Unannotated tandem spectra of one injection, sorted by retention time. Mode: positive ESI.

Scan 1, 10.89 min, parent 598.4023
VS over 60%: [598.396]
M 5 to 25%: [119.085 / 199.144 / 221.134 / 341.360 / 472.281 / 472.786 / 595.917 / 596.421]
W up to 5%: [136.082 / 145.943 / 157.103 / 177.112 / 202.096 / 277.147 / 420.060 / 515.815 / 587.391]

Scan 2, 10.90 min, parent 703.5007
VS over 60%: [703.496]
M 5 to 25%: [146.121 / 184.896 / 528.488 / 563.499 / 604.556 / 620.404 / 621.417 / 700.552 / 701.472 / 701.534]
W up to 5%: [620.903]

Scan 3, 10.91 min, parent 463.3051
VS over 60%: [463.301]
M 5 to 25%: [122.098 / 132.977 / 198.127 / 277.174 / 319.225 / 320.226 / 351.176 / 361.332 / 362.327 / 384.166 / 399.386 / 443.217 / 461.070]
W up to 5%: [360.319 / 460.368]

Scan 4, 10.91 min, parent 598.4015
VS over 60%: [598.397]
M 5 to 25%: [133.088 / 144.072 / 221.138 / 243.154 / 587.901 / 595.921 / 596.423]
W up to 5%: [119.084 / 175.096 / 177.117 / 199.115 / 254.140 / 283.170 / 461.256 / 472.284 / 587.400 / 587.983]

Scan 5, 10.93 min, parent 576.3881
VS over 60%: [576.384]
S 25 to 60%: [573.446]
M 5 to 25%: [188.100 / 221.147 / 287.175 / 341.346 / 353.235 / 447.670 / 465.245 / 503.243 / 521.260 / 549.274 / 561.283 / 565.391 / 573.396 / 573.906 / 574.400 / 574.452]

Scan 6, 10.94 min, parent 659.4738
VS over 60%: [659.468]
M 5 to 25%: [175.147 / 265.068 / 311.224 / 333.234 / 335.146 / 400.806 / 402.392 / 455.437 / 495.262 / 563.496 / 640.432 / 643.495 / 656.288 / 656.493 / 656.578 / 657.424 / 657.514]

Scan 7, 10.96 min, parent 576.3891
VS over 60%: [576.383]
M 5 to 25%: [199.121 / 573.446 / 573.906 / 574.405]
W up to 5%: [159.112 / 166.092 / 177.111 / 221.143 / 227.133 / 232.121 / 377.207 / 465.245 / 467.262 / 549.292 / 561.288 / 565.395 / 574.453]

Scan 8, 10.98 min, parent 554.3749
VS over 60%: [554.371]
M 5 to 25%: [173.139 / 199.121 / 221.042 / 221.138 / 223.062 / 241.070 / 243.157 / 296.190 / 313.116 / 355.759 / 375.225 / 534.520 / 543.377 / 550.635 / 551.351 / 551.895 / 552.393]

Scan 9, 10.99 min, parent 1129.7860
VS over 60%: [1129.776]
M 5 to 25%: [133.086 / 311.266 / 564.490 / 659.282 / 1126.804 / 1127.702]

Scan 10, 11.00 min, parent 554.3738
VS over 60%: [554.372]
M 5 to 25%: [177.107 / 199.122 / 221.138 / 543.872 / 551.351 / 551.900 / 552.388]
W up to 5%: [133.087 / 149.058 / 169.049 / 265.162 / 417.235 / 428.259 / 534.522 / 543.389 / 552.443 / 552.494]

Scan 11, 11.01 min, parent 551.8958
VS over 60%: [549.339 / 551.895]
S 25 to 60%: [177.111 / 221.140 / 254.141 / 265.167 / 428.267 / 543.377]
M 5 to 25%: [165.054 / 183.066 / 221.046 / 232.127 / 243.155 / 278.281 / 376.183 / 417.731 / 541.406 / 543.884]

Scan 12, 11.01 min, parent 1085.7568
VS over 60%: [1085.754]
M 5 to 25%: [576.377 / 632.429 / 677.414 / 845.344 / 855.918 / 1081.796 / 1082.698 / 1083.655 / 1083.711]
W up to 5%: [660.283]

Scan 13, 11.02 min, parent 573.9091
VS over 60%: [573.905]
S 25 to 60%: [133.087 / 144.074 / 177.113 / 563.429 / 565.388 / 565.890 / 571.416]
M 5 to 25%: [188.103 / 224.059 / 229.106 / 237.153 / 243.109 / 254.139 / 439.247 / 465.245 / 562.927 / 569.317]

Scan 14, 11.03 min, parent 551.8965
VS over 60%: [549.342 / 550.342 / 551.892]
S 25 to 60%: [137.062 / 165.055 / 221.138 / 241.148 / 243.159 / 253.160 / 264.273 / 311.296 / 377.202 / 437.240 / 534.517 / 543.031 / 543.382 / 543.880 / 544.386]

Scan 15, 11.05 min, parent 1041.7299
VS over 60%: [1041.722]
M 5 to 25%: [365.297 / 946.759 / 1037.772 / 1039.575 / 1039.670 / 1039.749]
W up to 5%: [483.358 / 563.499 / 883.498]

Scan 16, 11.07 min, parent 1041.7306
VS over 60%: [1041.725]
M 5 to 25%: [175.172 / 591.378 / 1038.763 / 1039.586]
W up to 5%: [279.194 / 355.183 / 483.363 / 1012.611 / 1019.754 / 1036.754 / 1039.670 / 1039.809]

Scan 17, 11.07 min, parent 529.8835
VS over 60%: [527.392]
S 25 to 60%: [529.883]
M 5 to 25%: [175.138 / 177.112 / 210.116 / 221.142 / 222.158 / 232.124 / 341.337 / 381.413 / 395.221 / 395.736 / 519.385 / 519.884 / 521.364 / 521.871 / 522.368 / 526.388]

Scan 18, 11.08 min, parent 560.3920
VS over 60%: [151.076 / 560.389]
S 25 to 60%: [179.071 / 197.081 / 336.145 / 451.232 / 503.329 / 558.369]
M 5 to 25%: [163.116 / 182.895 / 208.137 / 257.097 / 270.137 / 279.084 / 447.255 / 448.276 / 557.498 / 558.501]

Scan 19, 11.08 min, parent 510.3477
VS over 60%: [510.344]
M 5 to 25%: [132.116 / 155.098 / 188.104 / 197.236 / 199.124 / 221.138 / 373.210 / 373.723 / 384.231 / 499.853 / 500.425 / 508.402]
W up to 5%: [111.119 / 337.194 / 342.182 / 507.443 / 508.361]

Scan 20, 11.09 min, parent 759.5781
VS over 60%: [759.570]
M 5 to 25%: [121.111 / 152.109 / 163.113 / 305.107 / 379.184 / 397.204 / 500.196 / 563.498 / 580.917 / 643.409 / 647.263 / 647.459 / 648.449 / 703.435 / 756.440 / 757.484 / 758.016]

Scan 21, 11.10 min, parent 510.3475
VS over 60%: [510.343]
M 5 to 25%: [133.085 / 155.178 / 168.109 / 210.112 / 221.140 / 232.128 / 243.156 / 303.254 / 342.195 / 342.340 / 373.714 / 384.739 / 459.274 / 481.264 / 499.355 / 499.862 / 508.362]

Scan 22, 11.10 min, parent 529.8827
VS over 60%: [521.366 / 521.866 / 527.386 / 529.881]
S 25 to 60%: [133.084 / 166.090 / 395.226 / 522.375]
M 5 to 25%: [144.072 / 177.110 / 210.112 / 228.201 / 254.137 / 341.344 / 367.280 / 424.309 / 519.904 / 525.284]

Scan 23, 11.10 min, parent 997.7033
VS over 60%: [997.699]
W up to 5%: [215.145 / 301.174 / 546.375 / 549.348 / 639.032 / 768.478 / 993.742 / 994.740 / 995.639]

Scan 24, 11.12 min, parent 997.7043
VS over 60%: [997.699]
M 5 to 25%: [546.381 / 993.747]
W up to 5%: [133.082 / 293.183 / 478.315 / 541.329 / 542.402 / 547.368 / 558.377 / 563.355 / 573.011 / 591.438 / 992.744 / 994.756 / 995.516 / 995.671]

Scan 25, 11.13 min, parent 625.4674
VS over 60%: [625.464]
S 25 to 60%: [280.152]
M 5 to 25%: [112.038 / 177.147 / 207.136 / 223.098 / 224.146 / 234.151 / 263.145 / 283.114 / 284.151 / 294.181 / 320.146 / 321.149 / 340.361 / 381.304 / 622.551 / 623.470]

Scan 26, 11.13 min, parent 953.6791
VS over 60%: [953.675]
M 5 to 25%: [949.731]
W up to 5%: [177.116 / 275.202 / 381.293 / 416.220 / 477.319 / 520.487 / 563.345 / 592.370 / 654.378 / 683.349 / 899.685 / 950.658 / 950.724 / 951.213 / 951.620]

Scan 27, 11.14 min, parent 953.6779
VS over 60%: [953.674]
M 5 to 25%: [477.316 / 949.717 / 950.716 / 951.625]
W up to 5%: [354.257 / 558.378]

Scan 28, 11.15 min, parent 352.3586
VS over 60%: [352.358]
M 5 to 25%: [330.206]
W up to 5%: [142.116 / 182.105 / 198.190 / 227.223 / 313.286 / 322.785 / 331.309 / 332.314 / 336.010 / 350.195]

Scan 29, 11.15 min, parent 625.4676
VS over 60%: [625.465]
M 5 to 25%: [161.094 / 181.084 / 207.131 / 234.150 / 256.135 / 262.145 / 266.141 / 280.153 / 281.161 / 283.124 / 343.237 / 347.272 / 453.284 / 467.336 / 489.325 / 568.406 / 622.552]

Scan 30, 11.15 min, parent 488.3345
VS over 60%: [488.333]
M 5 to 25%: [133.085 / 141.164 / 177.111 / 302.191 / 314.240 / 351.193 / 379.218 / 415.246 / 456.848 / 477.841 / 485.384 / 485.817 / 485.861 / 486.369]
W up to 5%: [243.154]

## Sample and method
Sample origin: Cyanobacteria
Instrument: maXis
Preparation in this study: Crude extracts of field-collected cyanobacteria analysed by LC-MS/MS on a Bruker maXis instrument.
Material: field-collected marine cyanobacteria crude extract
Method: maXis LC-MS/MS
Project: Marine Cyanobacteria of Panamanian and Red Sea Origin
Keywords: cyanobacteria
